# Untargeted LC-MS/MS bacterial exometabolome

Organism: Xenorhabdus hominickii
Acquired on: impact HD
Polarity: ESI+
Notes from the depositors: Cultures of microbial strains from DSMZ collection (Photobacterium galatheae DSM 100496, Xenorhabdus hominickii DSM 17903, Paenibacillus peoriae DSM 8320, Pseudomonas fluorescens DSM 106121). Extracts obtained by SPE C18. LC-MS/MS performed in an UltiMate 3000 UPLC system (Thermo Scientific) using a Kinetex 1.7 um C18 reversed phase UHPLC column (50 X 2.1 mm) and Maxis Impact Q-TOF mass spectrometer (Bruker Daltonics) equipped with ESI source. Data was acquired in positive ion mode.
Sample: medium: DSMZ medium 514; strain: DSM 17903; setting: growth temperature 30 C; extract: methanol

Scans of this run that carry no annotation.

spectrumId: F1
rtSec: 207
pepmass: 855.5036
mzs: [197.101, 199.080, 263.120, 296.180, 298.160, 299.162, 360.181, 361.184, 369.239, 395.255, 397.235, 398.239, 459.256, 468.314, 478.297, 496.309, 497.311, 855.502]
intensities: [5.6, 4.4, 16.2, 5.7, 18.3, 3.0, 100.0, 23.6, 5.8, 4.4, 34.8, 8.1, 5.4, 6.5, 4.2, 37.5, 10.6, 14.9]

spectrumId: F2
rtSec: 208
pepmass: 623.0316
mzs: [116.030, 331.940, 351.947, 393.960, 413.970, 415.962, 455.981, 475.989, 477.984, 540.003, 541.007, 558.013, 559.019, 623.031]
intensities: [3.8, 7.9, 5.9, 14.7, 8.8, 8.8, 14.0, 14.4, 28.5, 70.6, 9.2, 25.9, 3.5, 100.0]

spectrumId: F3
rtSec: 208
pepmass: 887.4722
mzs: [120.041, 155.053, 211.118, 252.111, 261.103, 337.209, 338.214, 365.207, 366.209, 408.180, 480.277, 481.278, 512.288, 627.349, 628.352, 772.407, 773.411, 887.473]
intensities: [5.5, 5.6, 7.3, 5.9, 9.2, 26.6, 5.9, 34.9, 8.6, 5.2, 50.9, 9.9, 5.1, 10.1, 5.6, 12.5, 5.1, 100.0]

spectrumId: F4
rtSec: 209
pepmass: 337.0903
mzs: [84.034, 101.907, 119.922, 134.961, 137.935, 155.950, 179.934, 197.948, 198.966, 199.945, 200.935, 215.960, 216.969, 233.973, 274.961, 275.974, 292.967, 337.091]
intensities: [5.9, 28.9, 19.4, 6.8, 14.5, 14.0, 9.8, 70.3, 5.5, 7.1, 5.1, 100.0, 6.2, 4.4, 8.1, 8.7, 16.7, 18.3]

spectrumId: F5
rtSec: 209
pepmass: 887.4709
mzs: [120.041, 211.119, 233.106, 252.114, 261.103, 326.195, 337.210, 365.207, 366.210, 408.184, 480.277, 481.280, 505.239, 627.349, 744.407, 772.410, 773.410, 887.473]
intensities: [6.9, 6.8, 6.1, 7.6, 8.5, 5.6, 33.7, 42.3, 6.8, 5.3, 57.0, 15.3, 6.6, 10.6, 5.1, 10.4, 5.6, 100.0]

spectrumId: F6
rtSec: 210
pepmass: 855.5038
mzs: [169.102, 197.102, 199.081, 263.121, 296.180, 298.158, 360.181, 361.183, 369.237, 397.236, 398.237, 459.254, 468.315, 478.296, 496.307, 497.314, 593.357, 855.504]
intensities: [3.8, 7.4, 4.9, 14.2, 4.5, 18.0, 100.0, 21.3, 6.2, 30.4, 7.7, 6.2, 4.9, 5.3, 41.6, 12.7, 3.1, 16.1]

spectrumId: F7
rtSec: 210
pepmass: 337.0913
mzs: [70.013, 98.931, 101.906, 110.029, 116.947, 119.920, 137.936, 152.973, 155.948, 179.935, 197.948, 200.934, 215.961, 217.962, 275.970, 292.968, 293.971, 337.090]
intensities: [5.5, 13.0, 28.7, 7.7, 6.7, 19.0, 10.8, 4.5, 17.3, 18.4, 71.6, 6.0, 100.0, 5.9, 5.3, 8.6, 4.9, 13.2]

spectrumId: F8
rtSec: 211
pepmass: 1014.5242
mzs: [189.061, 213.098, 235.086, 245.093, 324.140, 360.181, 438.230, 439.212, 440.220, 445.203, 463.212, 548.307, 552.303, 558.290, 576.301, 802.403, 803.411, 1014.526]
intensities: [7.8, 100.0, 9.1, 11.0, 8.1, 19.5, 10.2, 65.4, 9.7, 13.7, 17.0, 10.1, 15.3, 9.5, 28.6, 30.1, 18.5, 30.6]

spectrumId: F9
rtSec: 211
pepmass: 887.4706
mzs: [136.039, 155.049, 183.121, 211.118, 261.102, 326.192, 337.210, 365.208, 366.212, 383.220, 408.186, 480.277, 481.280, 512.280, 562.263, 627.345, 772.405, 887.472]
intensities: [8.7, 9.0, 11.1, 6.7, 12.6, 8.8, 37.9, 44.1, 9.8, 9.9, 7.6, 64.5, 16.4, 8.9, 7.7, 14.8, 15.2, 100.0]

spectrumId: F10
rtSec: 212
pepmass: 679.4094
mzs: [70.015, 86.049, 116.030, 120.042, 143.082, 155.053, 156.043, 213.098, 214.103, 227.080, 229.129, 230.091, 263.120, 337.094, 365.126, 552.231, 570.252, 638.359]
intensities: [3.2, 10.6, 6.7, 4.7, 3.9, 3.8, 3.7, 100.0, 16.1, 3.4, 6.2, 4.0, 3.7, 7.8, 16.3, 4.3, 3.8, 4.1]

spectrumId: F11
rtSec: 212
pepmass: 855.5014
mzs: [86.049, 120.041, 143.084, 155.048, 171.045, 171.082, 199.083, 201.097, 229.129, 235.083, 263.121, 298.162, 360.180, 361.183, 397.236, 496.306, 497.312, 855.507]
intensities: [19.3, 13.2, 10.3, 12.4, 14.8, 10.0, 19.7, 9.4, 9.5, 9.3, 10.2, 13.6, 100.0, 31.3, 22.2, 36.4, 13.8, 12.4]

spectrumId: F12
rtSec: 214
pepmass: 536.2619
mzs: [70.013, 84.032, 86.012, 86.049, 110.030, 115.045, 129.065, 147.970, 229.129, 336.224, 393.233, 411.244, 412.249, 496.227, 500.248, 518.252, 519.255, 536.265]
intensities: [11.2, 10.8, 14.6, 10.1, 16.3, 8.0, 15.7, 100.0, 12.1, 8.3, 13.2, 93.3, 25.4, 9.0, 15.0, 30.8, 12.8, 33.6]

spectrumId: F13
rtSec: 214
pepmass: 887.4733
mzs: [120.040, 143.083, 155.049, 201.096, 226.093, 227.077, 229.130, 235.087, 326.189, 337.211, 338.214, 365.207, 383.220, 480.274, 481.276, 558.240, 627.338, 887.472]
intensities: [21.3, 20.5, 19.0, 24.2, 14.1, 14.2, 16.9, 20.6, 17.0, 21.5, 15.9, 33.1, 33.9, 56.5, 17.1, 14.5, 16.5, 100.0]

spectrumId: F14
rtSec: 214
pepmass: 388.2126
mzs: [105.028, 116.031, 120.042, 132.044, 133.047, 136.939, 148.989, 154.951, 172.967, 188.115, 189.119, 216.114, 217.143, 245.144, 266.964, 273.141, 275.121, 276.124]
intensities: [6.0, 19.3, 13.8, 68.7, 8.9, 6.3, 22.3, 12.3, 6.8, 100.0, 13.0, 5.8, 6.3, 18.8, 9.5, 8.4, 60.2, 19.7]

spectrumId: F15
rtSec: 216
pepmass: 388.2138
mzs: [105.028, 116.030, 132.044, 136.939, 146.063, 148.989, 154.952, 172.965, 184.047, 188.115, 188.939, 189.119, 217.141, 245.144, 246.147, 273.142, 275.123, 276.123]
intensities: [18.8, 15.2, 52.9, 21.7, 8.6, 31.6, 15.4, 7.1, 7.0, 100.0, 8.2, 15.8, 7.2, 38.1, 14.6, 8.4, 62.7, 8.1]

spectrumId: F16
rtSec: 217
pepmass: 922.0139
mzs: [70.015, 86.050, 120.042, 143.083, 171.045, 189.062, 207.087, 213.101, 226.096, 235.086, 263.121, 298.126, 316.135, 340.154, 360.181, 361.185, 453.238, 922.018]
intensities: [4.2, 5.0, 6.9, 3.9, 4.6, 4.8, 5.2, 5.0, 4.2, 4.3, 7.7, 3.5, 3.7, 3.3, 27.9, 5.2, 3.2, 100.0]

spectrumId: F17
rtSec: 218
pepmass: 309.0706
mzs: [74.882, 136.938, 152.910, 170.925, 172.923, 172.963, 188.895, 188.937, 190.935, 205.051, 206.057, 206.949, 207.064, 235.065, 263.062, 264.063, 281.069, 309.072]
intensities: [7.4, 5.6, 16.8, 38.2, 6.8, 7.7, 4.3, 39.3, 14.4, 5.0, 18.0, 8.9, 5.7, 12.0, 100.0, 18.6, 9.1, 5.6]

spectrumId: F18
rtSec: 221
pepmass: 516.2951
mzs: [125.984, 159.084, 199.121, 208.039, 209.108, 213.138, 225.140, 227.120, 227.157, 319.228, 335.223, 337.239, 338.244, 460.245, 462.262, 463.265, 464.262, 478.257]
intensities: [40.8, 12.2, 17.2, 28.8, 15.7, 13.5, 8.8, 32.3, 12.8, 26.0, 24.3, 69.3, 18.9, 9.0, 100.0, 32.0, 8.9, 10.5]

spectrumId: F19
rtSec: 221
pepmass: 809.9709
mzs: [200.113, 228.111, 263.120, 264.124, 308.181, 337.238, 360.181, 361.183, 362.188, 409.236, 459.254, 462.261, 480.267, 538.277, 554.243, 555.245, 638.348, 639.362]
intensities: [4.8, 3.6, 22.3, 3.0, 3.2, 2.2, 100.0, 22.9, 3.4, 2.0, 3.8, 6.4, 2.6, 4.2, 5.5, 2.9, 2.7, 2.2]

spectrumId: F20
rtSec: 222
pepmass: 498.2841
mzs: [125.984, 145.066, 157.068, 159.085, 199.122, 208.038, 209.108, 211.122, 213.138, 227.122, 227.157, 229.136, 295.226, 319.228, 337.238, 338.245, 462.262, 463.264]
intensities: [50.1, 15.0, 10.7, 9.5, 17.0, 27.5, 19.7, 8.5, 22.8, 32.8, 15.7, 8.6, 8.9, 30.2, 62.0, 16.0, 100.0, 24.5]

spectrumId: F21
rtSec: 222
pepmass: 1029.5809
mzs: [337.240, 338.243, 462.261, 463.265, 464.264, 478.258, 480.273, 481.276, 482.274, 498.284, 499.288, 516.297, 517.299]
intensities: [10.3, 2.6, 100.0, 26.6, 5.9, 2.5, 54.6, 13.7, 3.4, 36.7, 9.8, 13.8, 3.2]

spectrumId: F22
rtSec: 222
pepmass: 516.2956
mzs: [125.984, 159.084, 185.104, 199.122, 208.038, 209.107, 213.139, 225.140, 227.120, 227.156, 241.173, 319.228, 320.231, 337.239, 338.243, 462.261, 463.265, 464.264]
intensities: [34.3, 8.9, 6.5, 15.4, 24.4, 12.1, 16.0, 6.1, 26.1, 11.1, 6.4, 24.5, 6.6, 63.1, 18.4, 100.0, 32.4, 9.2]

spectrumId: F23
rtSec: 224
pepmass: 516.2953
mzs: [125.983, 159.084, 185.104, 199.122, 208.038, 209.107, 211.123, 213.139, 227.120, 227.156, 241.173, 319.228, 320.232, 337.240, 338.243, 462.261, 463.265, 464.263]
intensities: [36.8, 8.8, 7.5, 14.6, 25.1, 13.4, 7.0, 16.6, 28.2, 11.9, 8.4, 25.2, 7.6, 67.6, 19.5, 100.0, 35.5, 9.7]

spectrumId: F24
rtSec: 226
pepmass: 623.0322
mzs: [289.926, 331.942, 351.948, 353.945, 393.960, 413.968, 415.965, 455.981, 457.976, 475.988, 477.984, 478.980, 540.003, 541.005, 558.015, 623.032]
intensities: [3.7, 5.5, 5.1, 4.1, 16.0, 10.8, 10.1, 14.4, 4.1, 15.8, 28.4, 4.5, 74.3, 9.7, 25.8, 100.0]

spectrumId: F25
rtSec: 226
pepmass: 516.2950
mzs: [125.984, 159.084, 185.104, 199.122, 208.038, 209.107, 211.123, 213.139, 227.120, 227.156, 241.173, 319.228, 320.231, 337.240, 338.242, 462.262, 463.264, 464.263]
intensities: [37.9, 10.1, 8.6, 16.2, 22.1, 13.6, 8.0, 14.7, 25.9, 12.8, 8.3, 25.0, 6.4, 63.7, 18.2, 100.0, 34.5, 7.4]

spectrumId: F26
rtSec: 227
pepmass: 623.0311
mzs: [287.931, 289.924, 291.920, 331.942, 351.947, 353.943, 393.960, 413.968, 415.964, 455.981, 457.977, 475.988, 477.984, 540.003, 541.008, 558.014, 559.016, 623.033]
intensities: [3.8, 4.6, 3.8, 7.1, 5.1, 4.8, 17.3, 10.1, 12.0, 13.5, 4.4, 16.4, 27.2, 83.2, 8.6, 28.2, 5.0, 100.0]

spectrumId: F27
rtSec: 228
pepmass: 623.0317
mzs: [289.926, 331.939, 351.948, 353.944, 393.961, 413.968, 415.963, 455.981, 475.988, 477.984, 540.003, 541.004, 558.014, 623.032]
intensities: [3.8, 7.0, 5.6, 3.9, 10.8, 8.6, 11.9, 11.8, 16.1, 25.0, 73.1, 10.0, 26.2, 100.0]

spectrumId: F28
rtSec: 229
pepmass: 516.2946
mzs: [70.014, 125.983, 129.065, 147.081, 147.970, 159.086, 199.121, 208.040, 209.105, 211.124, 213.138, 227.119, 319.228, 337.240, 338.240, 462.261, 463.264, 464.268]
intensities: [10.3, 48.3, 16.4, 9.7, 10.6, 9.3, 12.1, 20.5, 16.1, 10.7, 16.1, 23.6, 32.9, 67.3, 20.7, 100.0, 41.4, 14.2]

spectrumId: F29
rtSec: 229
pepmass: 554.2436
mzs: [110.030, 127.050, 129.065, 147.971, 159.042, 172.967, 200.116, 230.094, 294.162, 313.117, 338.101, 502.257, 518.214, 520.269, 536.239, 539.268, 552.236, 554.245]
intensities: [8.2, 4.1, 6.8, 4.5, 2.9, 3.8, 4.6, 3.6, 3.1, 3.0, 2.9, 4.9, 4.3, 3.0, 3.6, 3.3, 3.0, 100.0]

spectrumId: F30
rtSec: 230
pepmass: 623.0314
mzs: [289.927, 331.938, 351.948, 353.944, 373.953, 393.960, 413.968, 415.963, 455.981, 457.977, 475.987, 477.984, 478.984, 540.003, 541.006, 558.014, 559.018, 623.032]
intensities: [4.8, 5.5, 5.8, 4.5, 3.8, 16.3, 8.9, 11.2, 13.8, 4.4, 16.8, 30.7, 3.7, 82.6, 9.8, 28.6, 4.9, 100.0]

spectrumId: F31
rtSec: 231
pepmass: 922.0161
mzs: [120.043, 207.090, 226.097, 235.082, 337.237, 462.262, 463.232, 463.267, 480.272, 483.258, 484.266, 496.262, 498.285, 499.291, 516.248, 518.259, 554.241, 922.017]
intensities: [3.2, 2.4, 2.9, 3.0, 3.7, 24.0, 2.3, 3.6, 11.2, 2.6, 2.1, 3.2, 9.3, 2.5, 5.4, 4.2, 2.1, 100.0]

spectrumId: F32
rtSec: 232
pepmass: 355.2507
mzs: [105.029, 107.044, 110.033, 119.046, 133.064, 135.080, 145.067, 147.083, 157.067, 159.084, 171.086, 173.105, 193.095, 213.139, 215.156, 229.038, 241.171, 355.252]
intensities: [26.0, 22.0, 13.3, 19.6, 25.2, 12.4, 28.4, 16.8, 19.0, 29.8, 15.5, 13.5, 14.3, 41.4, 12.9, 18.1, 13.8, 100.0]

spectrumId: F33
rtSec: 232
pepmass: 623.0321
mzs: [331.939, 351.947, 393.961, 413.968, 415.966, 455.981, 457.974, 475.989, 477.984, 478.984, 540.004, 541.007, 558.013, 623.032]
intensities: [5.9, 4.8, 13.6, 10.3, 9.0, 13.8, 3.5, 12.1, 24.7, 3.6, 77.3, 8.5, 23.1, 100.0]

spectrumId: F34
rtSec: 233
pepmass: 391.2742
mzs: [107.043, 121.062, 147.084, 148.989, 159.085, 161.100, 167.076, 173.104, 175.120, 199.123, 207.111, 213.140, 227.154, 261.166, 319.228, 337.238, 355.251, 356.254]
intensities: [12.2, 8.2, 13.9, 33.8, 14.5, 13.9, 8.9, 9.6, 10.6, 11.7, 15.6, 18.6, 8.8, 9.0, 13.8, 16.5, 100.0, 19.1]

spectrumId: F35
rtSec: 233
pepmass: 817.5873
mzs: [167.073, 173.063, 175.117, 189.058, 226.097, 229.132, 233.148, 255.091, 298.124, 337.237, 338.245, 355.252, 356.255, 360.169, 373.264, 374.268, 375.277, 391.278]
intensities: [2.7, 2.6, 3.3, 2.7, 2.8, 3.3, 3.1, 2.6, 4.1, 4.4, 3.0, 100.0, 22.6, 2.5, 35.4, 8.1, 3.0, 5.5]

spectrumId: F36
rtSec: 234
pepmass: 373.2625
mzs: [95.040, 105.027, 109.059, 119.046, 133.063, 145.068, 147.082, 157.068, 159.084, 161.101, 171.087, 185.105, 199.123, 213.141, 247.147, 261.165, 355.252, 356.257]
intensities: [13.9, 13.2, 13.0, 23.3, 16.5, 29.7, 21.2, 13.7, 22.7, 13.0, 13.9, 18.4, 19.2, 19.7, 15.0, 13.1, 100.0, 26.7]

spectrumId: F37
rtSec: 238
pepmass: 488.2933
mzs: [158.049, 199.122, 209.108, 213.139, 227.121, 319.228, 337.240, 338.245, 412.276, 413.264, 414.269, 430.288, 431.277, 470.282, 471.283, 474.252, 486.247, 488.294]
intensities: [1.8, 1.4, 1.9, 1.5, 2.0, 3.5, 7.0, 2.4, 10.4, 6.3, 2.0, 1.4, 1.2, 6.9, 2.0, 1.2, 4.6, 100.0]

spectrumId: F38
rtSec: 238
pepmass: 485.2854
mzs: [158.049, 159.084, 199.121, 209.108, 213.139, 227.119, 227.156, 319.228, 320.230, 337.240, 338.243, 412.277, 413.279, 414.281, 430.288, 431.291, 448.300, 470.282]
intensities: [5.7, 2.5, 3.2, 4.5, 4.6, 8.7, 3.6, 13.9, 3.4, 41.6, 9.5, 100.0, 30.0, 4.9, 20.5, 7.4, 3.5, 7.6]

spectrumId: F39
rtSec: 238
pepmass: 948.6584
mzs: [337.241, 412.276, 413.280, 430.287, 431.291, 432.293, 448.299, 449.303, 466.311, 467.314, 468.318, 483.339, 488.293, 489.296, 504.259, 505.262, 931.634, 932.636]
intensities: [6.5, 60.2, 17.2, 69.0, 19.8, 3.1, 40.1, 12.0, 100.0, 27.6, 4.1, 3.9, 58.9, 5.3, 7.4, 2.7, 4.4, 2.9]

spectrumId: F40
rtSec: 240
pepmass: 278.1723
mzs: [91.009, 105.028, 117.030, 129.032, 155.052, 178.048, 179.056, 191.058, 192.063, 193.073, 203.060, 204.066, 205.075, 217.076, 218.085, 233.110, 234.113, 278.172]
intensities: [49.4, 58.6, 72.0, 23.5, 41.9, 29.9, 37.5, 100.0, 26.1, 19.6, 28.2, 32.3, 61.8, 12.5, 72.6, 98.7, 19.3, 42.8]

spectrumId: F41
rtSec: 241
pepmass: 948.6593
mzs: [337.241, 412.276, 413.278, 430.288, 431.291, 432.293, 448.299, 449.303, 466.310, 467.313, 468.317, 483.337, 488.293, 489.295, 504.259, 544.264, 931.630, 932.642]
intensities: [7.4, 66.1, 21.3, 69.0, 19.3, 4.3, 43.2, 12.2, 100.0, 28.7, 6.7, 5.0, 46.3, 6.3, 3.2, 3.6, 5.9, 3.4]

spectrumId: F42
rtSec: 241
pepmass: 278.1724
mzs: [91.008, 105.027, 115.014, 117.030, 129.032, 155.052, 178.048, 179.056, 191.058, 192.064, 193.073, 203.058, 204.067, 205.075, 218.084, 233.110, 234.113, 278.172]
intensities: [46.2, 57.7, 13.6, 66.2, 26.6, 48.2, 29.2, 40.6, 100.0, 31.1, 15.7, 27.8, 32.5, 60.1, 73.0, 92.5, 21.1, 42.5]

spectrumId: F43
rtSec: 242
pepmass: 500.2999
mzs: [125.984, 135.080, 147.083, 149.098, 161.100, 201.137, 208.038, 211.123, 215.154, 229.136, 229.171, 321.244, 339.255, 340.259, 354.161, 464.277, 465.281, 466.280]
intensities: [45.8, 9.4, 7.8, 9.1, 11.1, 10.6, 21.4, 9.3, 19.3, 13.2, 8.0, 16.1, 47.4, 11.0, 9.2, 100.0, 35.5, 9.3]

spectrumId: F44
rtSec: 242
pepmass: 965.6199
mzs: [337.239, 338.243, 412.276, 413.279, 430.287, 431.290, 448.299, 449.300, 464.278, 465.279, 466.308, 467.316, 482.290, 483.282, 500.298, 522.282, 538.249, 544.274]
intensities: [16.5, 7.7, 97.7, 22.6, 70.7, 19.7, 37.9, 10.9, 100.0, 26.4, 32.6, 10.8, 19.3, 5.4, 11.0, 6.1, 7.8, 5.8]

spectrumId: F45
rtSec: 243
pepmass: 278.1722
mzs: [91.008, 105.027, 117.030, 129.032, 155.052, 178.048, 179.055, 191.058, 192.064, 193.072, 203.060, 204.067, 205.075, 218.084, 219.088, 233.110, 234.114, 278.172]
intensities: [52.3, 50.0, 68.7, 22.7, 40.1, 22.9, 34.6, 100.0, 29.9, 12.5, 31.8, 27.9, 52.1, 73.1, 12.6, 84.5, 12.7, 34.4]

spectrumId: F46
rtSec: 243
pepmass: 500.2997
mzs: [125.984, 135.080, 161.099, 208.038, 211.123, 215.155, 229.136, 229.172, 243.190, 302.127, 321.242, 337.239, 339.255, 340.259, 354.162, 464.278, 465.280, 466.278]
intensities: [36.8, 11.2, 12.7, 18.0, 8.3, 21.4, 11.9, 7.5, 7.5, 7.2, 13.6, 7.4, 39.5, 13.1, 8.4, 100.0, 32.2, 7.8]

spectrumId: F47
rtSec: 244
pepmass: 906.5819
mzs: [339.256, 464.277, 465.280, 466.279, 480.269, 482.289, 483.292, 484.293, 500.301, 501.301]
intensities: [3.2, 100.0, 29.6, 8.9, 3.6, 17.1, 3.9, 2.0, 14.5, 2.8]

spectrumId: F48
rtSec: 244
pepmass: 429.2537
mzs: [70.013, 110.029, 120.044, 121.063, 129.062, 144.996, 145.065, 161.097, 164.084, 175.088, 199.119, 225.144, 335.225, 352.168, 353.239, 354.238, 427.237, 429.254]
intensities: [1.6, 2.1, 1.7, 2.1, 2.2, 1.4, 1.6, 2.3, 1.5, 1.8, 1.9, 1.7, 1.7, 1.5, 2.8, 2.0, 7.8, 100.0]

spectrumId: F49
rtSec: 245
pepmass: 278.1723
mzs: [91.009, 98.931, 105.027, 117.030, 129.033, 155.053, 178.049, 179.055, 191.058, 192.062, 193.071, 203.060, 204.067, 205.075, 218.085, 233.110, 234.114, 278.174]
intensities: [45.1, 15.2, 59.2, 83.5, 20.3, 40.5, 21.8, 44.3, 100.0, 29.1, 18.3, 26.9, 39.5, 61.5, 75.4, 85.1, 16.6, 47.9]

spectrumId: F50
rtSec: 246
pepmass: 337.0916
mzs: [70.013, 98.932, 101.907, 119.920, 136.942, 137.937, 152.975, 155.948, 179.933, 197.068, 197.947, 209.107, 215.960, 227.116, 233.055, 275.971, 292.967, 337.091]
intensities: [9.7, 18.9, 43.2, 20.8, 8.0, 11.5, 7.6, 18.7, 24.9, 9.7, 64.8, 10.8, 100.0, 9.9, 8.5, 10.4, 30.0, 38.0]

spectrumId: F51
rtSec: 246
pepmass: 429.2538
mzs: [113.016, 120.041, 121.064, 134.066, 143.047, 155.051, 173.052, 197.052, 221.114, 229.054, 247.061, 270.140, 319.225, 353.240, 354.224, 355.243, 427.241, 429.254]
intensities: [2.3, 3.0, 3.8, 2.5, 2.6, 4.3, 2.3, 2.4, 2.5, 3.2, 2.4, 2.8, 4.5, 3.7, 2.4, 2.4, 4.4, 100.0]

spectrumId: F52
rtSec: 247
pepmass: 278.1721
mzs: [91.008, 98.931, 105.027, 116.946, 117.029, 129.032, 155.052, 178.048, 179.056, 191.058, 192.066, 193.073, 203.059, 204.066, 205.075, 218.085, 233.111, 278.172]
intensities: [42.7, 25.0, 58.1, 22.9, 72.3, 23.2, 37.3, 25.4, 44.9, 100.0, 33.5, 16.3, 25.7, 38.4, 41.1, 61.7, 70.6, 40.3]

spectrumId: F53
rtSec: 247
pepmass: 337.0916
mzs: [101.907, 116.944, 119.921, 134.957, 137.934, 152.973, 155.950, 179.934, 197.069, 197.947, 215.960, 217.959, 233.974, 257.960, 275.970, 292.966, 335.200, 337.091]
intensities: [32.7, 5.8, 12.5, 5.8, 13.3, 5.4, 14.7, 19.2, 4.0, 69.6, 100.0, 7.7, 7.9, 6.4, 6.6, 14.3, 4.2, 17.6]

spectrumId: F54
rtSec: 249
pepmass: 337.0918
mzs: [86.049, 98.931, 101.907, 116.946, 119.921, 134.962, 137.935, 155.949, 179.935, 197.947, 198.958, 215.961, 217.958, 233.050, 257.955, 275.971, 292.970, 337.093]
intensities: [3.9, 6.8, 30.8, 5.1, 20.2, 5.6, 14.6, 8.5, 20.3, 59.8, 3.5, 100.0, 10.4, 4.5, 3.7, 5.9, 12.0, 17.4]

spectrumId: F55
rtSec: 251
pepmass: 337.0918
mzs: [101.907, 116.946, 119.922, 137.935, 152.978, 155.949, 179.934, 194.975, 197.948, 200.935, 215.961, 216.959, 217.957, 257.960, 274.956, 275.972, 292.967, 337.094]
intensities: [38.0, 4.6, 12.1, 19.5, 4.7, 14.1, 28.2, 7.2, 53.4, 10.2, 100.0, 4.8, 6.6, 5.9, 6.7, 4.6, 14.4, 18.0]

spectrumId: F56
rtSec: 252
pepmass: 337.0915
mzs: [98.930, 101.906, 116.946, 119.921, 137.936, 155.948, 179.935, 197.947, 198.963, 199.942, 200.937, 215.961, 216.966, 217.961, 252.950, 274.958, 292.970, 337.091]
intensities: [5.6, 36.5, 5.6, 19.4, 13.3, 21.2, 9.7, 67.3, 5.4, 5.4, 4.8, 100.0, 5.6, 8.1, 4.0, 6.8, 14.7, 15.9]

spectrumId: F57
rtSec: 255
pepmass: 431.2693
mzs: [133.065, 145.065, 147.082, 159.085, 185.104, 199.122, 213.138, 227.156, 245.130, 247.146, 255.187, 355.251, 356.254, 357.259, 411.212, 412.217, 429.226, 431.269]
intensities: [0.8, 0.8, 0.9, 1.1, 0.9, 1.4, 1.4, 0.9, 1.3, 0.8, 0.8, 13.6, 5.9, 1.8, 3.3, 1.6, 5.4, 100.0]

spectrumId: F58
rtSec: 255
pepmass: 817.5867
mzs: [245.132, 337.239, 355.251, 356.255, 357.258, 373.263, 374.267, 375.270]
intensities: [2.2, 4.0, 100.0, 27.1, 3.5, 61.6, 16.4, 2.2]

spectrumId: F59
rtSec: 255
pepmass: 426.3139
mzs: [145.066, 147.081, 159.084, 161.100, 199.121, 213.138, 227.156, 245.132, 247.149, 254.183, 273.166, 319.226, 337.239, 355.251, 356.255, 357.258, 373.263, 411.211]
intensities: [3.9, 3.6, 4.6, 3.4, 5.1, 7.9, 3.8, 6.6, 3.4, 3.5, 3.8, 3.0, 4.3, 100.0, 26.3, 3.7, 7.4, 6.0]

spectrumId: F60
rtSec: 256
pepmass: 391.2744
mzs: [105.027, 107.043, 119.045, 121.063, 133.064, 135.080, 145.067, 147.082, 159.084, 161.100, 199.120, 213.139, 227.155, 247.148, 261.166, 337.239, 355.251, 356.254]
intensities: [9.4, 13.4, 13.8, 9.7, 13.4, 8.2, 17.7, 17.7, 20.4, 16.2, 10.0, 34.3, 9.1, 8.8, 9.2, 9.4, 100.0, 26.9]

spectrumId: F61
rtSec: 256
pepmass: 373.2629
mzs: [119.046, 133.064, 145.066, 147.082, 157.068, 159.084, 185.104, 199.122, 213.139, 227.119, 227.156, 239.157, 245.132, 254.183, 255.188, 273.166, 355.251, 356.255]
intensities: [8.5, 8.2, 17.7, 9.5, 7.4, 16.6, 11.0, 15.3, 18.8, 7.5, 14.2, 17.3, 12.1, 22.2, 8.9, 10.7, 100.0, 25.0]

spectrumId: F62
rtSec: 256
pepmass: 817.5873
mzs: [245.132, 337.240, 355.251, 356.255, 357.258, 373.263, 374.267, 375.271]
intensities: [2.1, 4.2, 100.0, 26.9, 3.7, 62.4, 16.6, 2.4]

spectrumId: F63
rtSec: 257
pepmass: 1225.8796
mzs: [355.251, 356.255, 373.263, 374.267, 375.269, 391.275, 781.566, 799.576, 800.579, 817.587, 818.590, 819.594]
intensities: [52.7, 13.8, 100.0, 26.1, 4.0, 8.3, 2.2, 6.2, 3.6, 20.3, 10.6, 3.2]

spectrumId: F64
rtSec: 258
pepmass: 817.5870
mzs: [245.133, 337.241, 355.251, 356.255, 357.259, 373.263, 374.267]
intensities: [2.3, 3.7, 100.0, 26.2, 3.6, 62.1, 17.6]

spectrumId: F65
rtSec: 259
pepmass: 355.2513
mzs: [105.027, 107.043, 119.046, 133.064, 145.066, 147.082, 157.069, 159.084, 161.101, 185.103, 187.120, 199.122, 211.123, 213.138, 247.149, 254.182, 261.166, 355.252]
intensities: [22.1, 28.6, 41.4, 30.2, 46.6, 29.7, 16.8, 38.2, 20.0, 23.3, 15.7, 24.0, 18.9, 29.6, 22.6, 17.0, 18.1, 100.0]

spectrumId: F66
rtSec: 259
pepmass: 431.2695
mzs: [145.066, 147.083, 159.084, 199.120, 213.140, 245.136, 273.172, 337.239, 355.253, 356.255, 357.259, 411.211, 412.215, 414.298, 429.224, 431.270]
intensities: [1.2, 0.8, 1.1, 1.0, 0.6, 0.6, 0.5, 0.5, 7.3, 3.4, 1.7, 2.5, 0.7, 0.8, 3.3, 100.0]

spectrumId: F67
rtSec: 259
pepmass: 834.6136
mzs: [337.238, 355.251, 356.256, 357.258, 373.263, 374.267, 375.270, 391.275, 392.279, 426.314, 427.318, 429.253, 431.270, 432.272, 449.283]
intensities: [2.7, 100.0, 26.0, 3.3, 95.7, 25.9, 4.5, 8.9, 2.3, 32.3, 9.9, 5.4, 66.7, 4.0, 6.0]

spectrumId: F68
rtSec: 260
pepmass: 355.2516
mzs: [95.042, 105.027, 107.043, 119.046, 131.047, 133.064, 145.065, 147.083, 157.067, 159.085, 173.102, 185.104, 199.123, 213.137, 247.148, 254.181, 261.167, 355.253]
intensities: [16.5, 21.3, 23.2, 53.8, 15.4, 23.4, 30.9, 36.3, 20.6, 50.2, 16.0, 18.9, 24.1, 26.4, 20.0, 15.5, 15.9, 100.0]

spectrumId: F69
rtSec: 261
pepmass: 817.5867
mzs: [86.051, 105.026, 120.040, 229.132, 245.128, 261.168, 337.238, 355.252, 356.255, 357.256, 373.262, 374.265, 431.274, 432.272, 465.244]
intensities: [2.8, 2.0, 2.9, 2.8, 3.7, 2.2, 5.8, 100.0, 35.4, 2.9, 56.2, 18.2, 2.1, 2.7, 2.2]

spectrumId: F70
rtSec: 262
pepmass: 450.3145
mzs: [107.043, 147.082, 149.098, 158.048, 159.083, 161.101, 177.096, 189.099, 201.137, 211.124, 213.138, 215.156, 229.136, 321.244, 339.254, 340.259, 414.292, 415.295]
intensities: [13.1, 16.9, 13.4, 22.0, 17.0, 24.4, 12.7, 13.8, 26.9, 22.0, 17.7, 25.0, 18.0, 35.7, 49.5, 26.1, 100.0, 29.0]

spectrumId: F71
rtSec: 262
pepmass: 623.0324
mzs: [289.926, 290.910, 331.941, 351.949, 353.941, 393.962, 413.969, 415.963, 455.980, 457.976, 475.988, 477.984, 478.980, 540.003, 541.007, 558.014, 559.015, 623.032]
intensities: [5.2, 4.9, 9.7, 7.5, 3.7, 17.3, 12.5, 13.0, 14.9, 4.3, 17.9, 29.5, 4.1, 80.3, 8.8, 27.0, 5.0, 100.0]

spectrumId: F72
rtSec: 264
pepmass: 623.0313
mzs: [289.927, 331.939, 351.948, 353.942, 393.961, 413.967, 415.965, 455.979, 457.979, 475.988, 477.982, 478.982, 540.003, 541.005, 558.013, 623.032]
intensities: [3.8, 8.2, 6.5, 3.6, 16.4, 10.3, 11.6, 17.1, 4.6, 18.8, 33.6, 4.3, 81.8, 9.3, 27.6, 100.0]

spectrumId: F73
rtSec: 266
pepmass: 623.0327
mzs: [289.925, 329.943, 331.939, 351.948, 353.945, 393.960, 413.967, 415.964, 455.982, 475.987, 477.984, 478.980, 540.003, 541.005, 558.014, 623.032]
intensities: [5.7, 3.9, 12.0, 6.7, 4.1, 18.1, 11.7, 14.9, 14.0, 18.1, 31.8, 4.1, 85.0, 9.4, 33.6, 100.0]

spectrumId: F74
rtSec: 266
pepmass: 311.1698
mzs: [74.880, 104.991, 111.004, 125.021, 134.960, 135.007, 153.021, 163.081, 170.926, 172.924, 181.024, 181.092, 188.939, 190.936, 191.080, 209.092, 210.096, 237.090]
intensities: [4.4, 6.0, 12.9, 8.3, 4.8, 4.7, 35.5, 4.8, 16.6, 11.8, 6.8, 12.3, 13.6, 8.7, 20.6, 100.0, 10.3, 18.9]
